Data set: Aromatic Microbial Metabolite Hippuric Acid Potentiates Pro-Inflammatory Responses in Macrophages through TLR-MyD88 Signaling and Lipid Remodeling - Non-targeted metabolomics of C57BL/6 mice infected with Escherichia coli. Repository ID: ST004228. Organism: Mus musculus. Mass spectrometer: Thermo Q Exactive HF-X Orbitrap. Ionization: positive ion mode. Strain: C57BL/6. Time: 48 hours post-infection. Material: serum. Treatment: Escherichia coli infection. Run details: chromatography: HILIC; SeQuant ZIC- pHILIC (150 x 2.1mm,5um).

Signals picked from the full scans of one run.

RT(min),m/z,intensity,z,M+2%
15.72,396.900,2.1e6,-,-
15.72,418.882,1.6e6,-,-
15.72,594.846,4.3e5,-,-
15.72,616.828,3.9e5,-,-
15.74,135.102,5.7e6,-,-
15.74,128.954,4.2e6,-,-
15.74,64.016,3.9e6,-,-
15.74,156.077,3.2e6,-,-
15.74,440.864,1.2e6,-,-
15.74,261.122,3.1e5,-,-
15.74,638.810,2.9e5,-,-
15.76,462.846,9.0e5,-,-
15.76,546.829,3.1e5,-,-
15.76,682.774,2.7e5,-,-
15.78,173.081,5.3e5,-,-
15.78,484.828,4.0e5,-,-
15.80,172.134,2.1e6,-,-
15.80,175.120,1.1e6,1,-
15.82,62.982,6.0e6,-,-
15.87,105.043,4.5e6,-,-
15.89,234.078,4.6e6,-,-
15.89,212.936,4.2e6,-,-
15.89,59.061,2.3e6,-,-
15.89,261.962,5.3e5,-,-
15.89,256.060,3.7e5,-,-
15.89,120.973,3.1e5,-,-
15.93,105.043,6.6e6,-,-
15.95,128.941,1.4e6,-,-
15.95,128.965,1.1e6,-,-
15.95,235.081,4.2e5,-,-
15.95,166.975,4.0e5,-,-
15.95,144.066,3.1e5,-,-
15.95,292.909,2.9e5,-,-
15.97,264.900,5.1e6,-,-
15.97,286.882,3.6e6,-,-
15.97,128.948,1.4e6,-,-
15.97,186.945,5.4e5,-,-
15.98,538.829,4.0e5,-,-
15.98,443.905,3.5e5,-,-
15.98,666.775,2.9e5,-,-
16.00,173.079,1.2e6,-,-
16.00,234.924,9.9e5,-,-
16.00,410.883,7.8e5,-,-
16.00,560.811,3.6e5,-,-
16.00,213.940,3.4e5,-,-
16.00,432.865,3.1e5,-,-
16.00,358.881,3.0e5,-,-
16.00,700.822,2.9e5,-,-
16.02,340.893,4.7e5,-,-
16.02,168.940,3.8e5,-,-
16.02,582.793,2.6e5,-,-
16.04,128.965,1.8e6,-,-
16.04,276.915,1.6e6,-,-
16.04,168.951,1.0e6,-,-
16.04,212.033,1.0e6,-,-
16.04,696.822,9.3e5,-,-
16.04,475.875,5.4e5,-,-
16.04,611.870,5.1e5,-,-
16.04,583.812,4.3e5,-,-
16.04,168.964,3.8e5,-,-
16.04,498.810,3.7e5,-,-
16.04,686.334,3.0e5,-,-
16.04,202.925,2.9e5,-,-
16.04,234.930,2.8e5,-,-
16.04,62.978,2.7e5,-,-
16.06,128.951,5.2e6,-,-
16.06,128.950,3.5e6,-,-
16.06,720.777,1.3e6,-,-
16.06,455.866,8.1e5,-,-
16.06,234.909,7.1e5,-,-
16.06,230.947,6.9e5,-,-
16.06,340.895,6.4e5,-,-
16.06,634.821,6.1e5,-,-
16.06,190.954,5.7e5,-,-
16.06,444.874,5.5e5,-,-
16.06,528.889,4.9e5,-,-
16.06,194.116,4.7e5,-,-
16.06,664.350,4.7e5,-,-
16.06,602.350,3.7e5,-,-
16.06,644.342,3.6e5,-,-
16.06,111.710,3.5e5,-,-
16.06,647.840,3.2e5,-,-
16.06,111.711,3.0e5,-,-
16.06,261.131,2.9e5,-,-
16.06,718.804,2.8e5,-,-
16.06,74.229,2.7e5,-,-
16.08,442.902,4.7e6,-,-
16.08,579.867,2.2e6,-,-
16.08,643.840,1.7e6,-,-
16.08,104.009,1.0e6,-,-
16.08,747.832,1.0e6,-,-
16.08,128.962,9.5e5,-,-
16.08,420.868,7.4e5,-,-
16.08,454.847,3.7e5,-,-
16.08,209.973,3.6e5,-,-
16.08,58.542,3.0e5,-,-
16.08,371.883,2.8e5,-,-
16.10,632.849,6.6e6,1,4
16.10,548.867,6.1e6,-,-
16.10,464.884,5.9e6,1,-
16.10,570.848,5.1e6,1,-
16.10,592.804,4.8e6,1,9
16.10,508.848,4.5e6,1,-
16.10,716.831,4.0e6,1,-
16.10,654.831,3.8e6,1,-
16.10,614.812,3.3e6,1,-
16.10,621.858,2.9e6,1,-
16.10,676.813,2.6e6,1,-
16.10,694.849,2.4e6,-,-
16.10,466.844,2.4e6,-,-
16.10,674.840,2.3e6,-,-
16.10,314.903,2.3e6,-,-
16.10,601.848,2.1e6,-,-
16.10,738.814,1.8e6,-,-
16.10,157.084,1.8e6,-,-
16.10,58.729,1.5e6,-,-
16.10,581.839,1.4e6,-,-
16.10,705.840,1.4e6,-,-
16.10,528.857,1.4e6,-,-
16.10,68.727,1.2e6,-,-
16.10,466.856,1.2e6,-,-
16.10,497.857,1.1e6,-,-
16.10,360.879,1.1e6,-,-
16.10,561.830,1.0e6,-,-
16.10,727.822,1.0e6,-,-
16.10,623.830,9.6e5,-,-
16.10,85.219,8.2e5,-,-
16.10,550.839,8.1e5,-,-
16.10,707.813,7.2e5,-,-
16.10,494.865,7.0e5,-,-
16.10,128.529,7.0e5,-,-
16.10,102.975,5.5e5,-,-
16.10,622.360,5.4e5,2,-
16.10,633.351,5.3e5,2,-
16.10,687.803,4.7e5,-,-
16.10,95.218,4.5e5,-,-
16.10,749.804,4.4e5,-,-
16.10,675.341,4.4e5,-,-
16.10,476.829,4.2e5,-,-
16.10,580.368,4.2e5,-,-
16.10,61.422,3.1e5,-,-
16.10,179.066,2.7e5,-,-
16.11,144.928,5.6e6,-,-
16.11,530.830,4.5e6,1,-
16.11,658.776,3.6e6,-,-
16.11,592.830,3.4e6,1,-
16.11,610.867,3.3e6,-,-
16.11,636.794,3.1e6,1,-
16.11,358.893,2.6e6,-,-
16.11,435.856,2.3e6,-,-
16.11,326.874,2.2e6,-,-
16.11,590.858,2.0e6,-,-
16.11,541.821,1.8e6,-,-
16.11,392.846,1.8e6,-,-
16.11,685.831,1.6e6,-,-
16.11,499.830,1.5e6,-,-
16.11,539.848,1.5e6,-,-
16.11,58.729,1.3e6,-,-
16.11,519.839,1.1e6,-,-
16.11,413.874,1.1e6,-,-
16.11,559.857,1.1e6,-,-
16.11,68.727,1.0e6,-,-
16.11,537.876,9.7e5,-,-
16.11,354.896,9.5e5,-,-
16.11,665.821,8.7e5,2,-
16.11,348.882,8.5e5,-,-
16.11,603.821,8.5e5,-,-
16.11,605.794,8.4e5,-,-
16.11,698.769,8.2e5,-,-
16.11,506.875,8.1e5,-,-
16.11,129.381,6.9e5,-,-
16.11,85.220,6.6e5,-,-
16.11,370.864,6.5e5,-,-
16.11,477.848,6.2e5,-,-
16.11,625.790,5.9e5,-,-
16.11,645.812,5.9e5,-,-
16.11,572.808,5.8e5,-,-
16.11,717.333,5.5e5,2,-
16.11,106.046,5.4e5,-,-
16.11,95.217,4.8e5,-,-
16.11,667.794,4.8e5,-,-
16.11,335.126,3.9e5,-,-
16.11,326.900,3.8e5,-,-
16.11,495.884,3.1e5,-,-
16.11,54.092,3.1e5,-,-
16.11,79.724,3.1e5,-,-
16.11,655.332,3.0e5,2,-
16.11,79.725,3.0e5,-,-
16.11,519.826,2.9e5,-,-
16.11,74.228,2.8e5,-,-
16.13,393.865,2.9e6,-,-
16.13,663.849,2.5e6,1,-
16.13,698.795,1.6e6,-,-
16.13,147.999,1.4e6,-,-
16.13,612.840,1.3e6,-,-
16.13,432.839,1.1e6,-,-
16.13,517.866,1.0e6,-,-
16.13,168.951,9.1e5,-,-
16.13,398.886,5.9e5,-,-
16.13,234.927,5.6e5,-,-
16.13,301.142,4.0e5,-,-
16.13,84.964,3.8e5,-,-
16.13,591.359,3.8e5,-,-
16.13,168.965,3.8e5,-,-
16.13,464.858,3.6e5,-,-
16.13,666.776,3.1e5,-,-
16.13,68.733,3.0e5,-,-
16.15,128.951,4.8e6,-,-
16.15,128.966,2.0e6,-,-
16.15,413.861,1.6e6,-,-
16.15,527.888,9.0e5,-,-
16.15,239.090,5.9e5,-,-
16.15,169.981,5.1e5,-,-
16.15,403.887,5.0e5,-,-
16.15,549.870,4.4e5,1,-
16.15,572.821,4.4e5,-,-
16.15,706.342,4.0e5,-,-
16.15,234.947,3.7e5,-,-
16.15,748.332,3.5e5,-,-
16.15,54.093,2.9e5,-,-
16.15,168.930,2.8e5,-,-
16.15,447.349,2.6e5,-,-
16.17,128.946,1.3e6,-,-
16.17,234.913,1.0e6,-,-
16.17,656.804,5.4e5,-,-
16.19,128.957,3.9e6,-,-
16.19,128.942,1.8e6,-,-
16.19,128.967,1.4e6,-,-
16.19,578.848,4.2e5,-,-
16.21,568.786,1.2e6,-,-
16.21,564.840,6.1e5,-,-
16.21,608.779,5.4e5,-,-
16.21,454.834,3.9e5,-,-
16.21,292.909,3.5e5,-,-
16.21,168.953,3.4e5,-,-
16.21,421.848,3.4e5,-,-
16.21,516.847,3.3e5,-,-
16.21,640.836,3.0e5,-,-
16.21,226.937,2.8e5,-,-
16.21,682.827,2.6e5,-,-
16.23,135.102,5.1e6,-,-
16.23,502.814,1.2e6,-,-
16.23,401.852,3.2e5,-,-
16.24,440.839,7.1e5,-,-
16.24,648.823,4.4e5,-,-
16.24,480.858,4.2e5,-,-
16.24,630.786,2.8e5,-,-
16.26,396.849,4.1e6,1,-
16.26,462.821,3.0e6,-,-
16.26,334.875,2.3e6,-,-
16.26,224.913,1.1e6,-,-
16.26,374.893,1.1e6,-,-
16.26,542.859,1.1e6,-,-
16.26,268.903,8.2e5,-,-
16.26,458.876,6.2e5,-,-
16.26,418.857,5.6e5,-,-
16.26,502.840,4.9e5,-,-
16.26,586.823,4.2e5,-,-
16.26,524.822,4.2e5,-,-
16.26,732.805,2.6e5,-,-
16.28,312.893,2.1e6,-,-
16.28,228.910,1.4e6,-,-
16.28,396.875,1.1e6,-,-
16.28,478.795,7.5e5,-,-
16.28,84.912,6.3e5,-,-
16.28,408.820,3.1e5,-,-
16.30,88.076,3.8e6,-,-
16.30,290.911,1.7e6,-,-
16.30,342.848,4.3e5,-,-
16.30,216.067,3.8e5,-,-
16.30,518.788,3.8e5,-,-
16.30,374.829,2.8e5,-,-
16.32,306.859,2.6e6,-,-
16.32,372.831,1.5e6,-,-
16.32,280.874,1.3e6,-,-
16.32,412.823,1.0e6,-,-
16.32,328.867,6.4e5,-,-
16.32,302.856,6.3e5,-,-
16.32,268.864,6.2e5,-,-
16.32,350.849,5.6e5,-,-
16.32,558.833,3.2e5,-,-
16.32,390.867,2.9e5,-,-
16.32,412.849,2.9e5,-,-
16.34,266.866,4.2e6,-,-
16.34,104.071,3.0e6,-,-
16.34,122.946,2.2e6,-,-
16.34,258.892,1.8e6,-,-
16.34,80.954,1.5e6,-,-
16.34,494.769,3.9e5,-,-
16.34,308.857,3.4e5,-,-
16.36,200.894,4.5e6,-,-
16.36,214.928,2.9e6,-,-
16.36,59.061,1.9e6,-,-
16.36,144.930,1.1e6,-,-
16.36,306.885,6.7e5,-,-
16.36,202.893,6.0e5,-,-
16.36,160.904,5.2e5,-,-
16.36,428.797,4.3e5,-,-
16.36,244.884,4.0e5,-,-
16.38,138.920,1.5e6,-,-
16.38,388.805,6.3e5,-,-
16.39,79.990,4.6e6,1,8
16.39,282.840,1.9e6,-,-
16.39,322.833,9.7e5,-,-
16.39,318.829,3.2e5,-,-
16.41,194.085,3.8e6,-,-
16.41,171.113,3.4e6,-,-
16.41,236.910,2.9e6,-,-
16.41,216.868,1.6e6,-,-
16.41,404.779,4.6e5,-,-
16.41,322.859,3.9e5,-,-
16.41,218.867,3.8e5,-,-
16.41,284.838,3.8e5,-,-
16.41,170.093,3.2e5,-,-
16.41,444.771,2.9e5,-,-
16.43,338.807,5.7e5,-,-
16.43,260.858,2.9e5,-,-
16.45,96.928,3.1e6,-,-
16.45,138.920,2.0e6,-,-
16.45,338.833,2.7e5,-,-
16.47,214.928,5.4e6,-,-
16.47,298.814,1.0e6,-,-
16.47,277.096,5.1e5,1,-
16.47,354.781,3.6e5,-,-
16.47,216.926,3.5e5,-,-
16.47,420.753,3.0e5,-,-
16.49,252.884,2.0e6,-,-
16.49,232.041,6.2e5,-,-
16.49,314.788,3.3e5,-,-
16.49,300.812,3.2e5,-,-
16.49,232.842,3.0e5,-,-
16.51,194.085,4.5e6,-,-
16.51,290.839,7.5e5,-,-
16.53,118.087,5.4e6,-,-
16.53,88.076,4.7e6,-,-
16.53,243.981,9.4e5,-,-
16.53,198.923,4.4e5,-,-
16.53,288.007,2.9e5,-,-
16.53,254.882,2.8e5,-,-
16.55,171.113,3.6e6,-,-
16.57,350.777,2.7e5,-,-
16.57,212.090,2.6e5,-,-
16.58,198.954,3.1e6,-,-
16.58,312.821,6.9e5,-,-
16.60,334.803,3.0e5,-,-
16.62,274.866,1.2e6,-,-
16.64,296.848,7.5e5,-,-
16.64,472.812,3.7e5,-,-
16.66,144.928,2.2e6,-,-
16.66,450.830,4.1e5,-,-
16.68,61.040,1.4e6,-,-
16.68,258.892,1.2e6,-,-
16.70,59.061,1.7e6,-,-
16.70,280.874,6.6e5,-,-
16.70,176.968,3.2e5,-,-
16.72,456.838,4.9e5,-,-
16.72,302.856,2.9e5,-,-
16.74,118.087,4.8e6,-,-
16.74,64.016,1.2e6,-,-
16.74,412.874,6.6e5,-,-
16.74,434.856,6.1e5,-,-
16.74,478.820,2.8e5,-,-
16.76,122.082,5.5e6,-,-
16.77,156.077,1.2e6,-,-
16.77,175.120,3.3e5,-,-
16.77,462.846,2.7e5,-,-
16.79,194.085,5.6e6,-,-
16.79,171.113,3.7e6,-,-
16.79,264.900,5.7e5,-,-
16.81,135.102,6.1e6,-,-
16.81,149.024,5.5e6,-,-
16.81,114.092,3.9e6,-,-
16.81,152.129,2.2e6,-,-
16.81,242.918,1.5e6,-,-
16.81,128.954,1.4e6,-,-
16.81,440.864,5.3e5,-,-
16.83,88.076,4.7e6,-,-
16.83,172.134,2.1e6,-,-
16.85,118.087,5.5e6,-,-
16.85,220.936,3.3e6,-,-
16.87,217.108,1.9e6,-,-
16.87,190.108,1.1e6,-,-
16.87,176.967,3.2e5,-,-
16.89,418.882,1.1e6,-,-
16.95,214.091,2.4e6,-,-
16.95,64.016,1.0e6,-,-
16.96,126.055,3.0e5,-,-
17.02,396.900,1.9e6,-,-
17.04,594.846,4.3e5,-,-
17.06,194.085,6.3e6,-,-
17.06,171.113,4.0e6,-,-
17.06,59.061,1.9e6,-,-
17.06,72.081,2.7e5,-,-
17.10,122.082,6.7e6,-,-
17.12,59.061,1.8e6,-,-
17.12,195.123,5.2e5,-,-
17.14,302.976,2.8e5,-,-
17.17,176.967,2.9e5,-,-
17.19,61.040,1.7e6,-,-
17.21,171.113,4.5e6,-,-
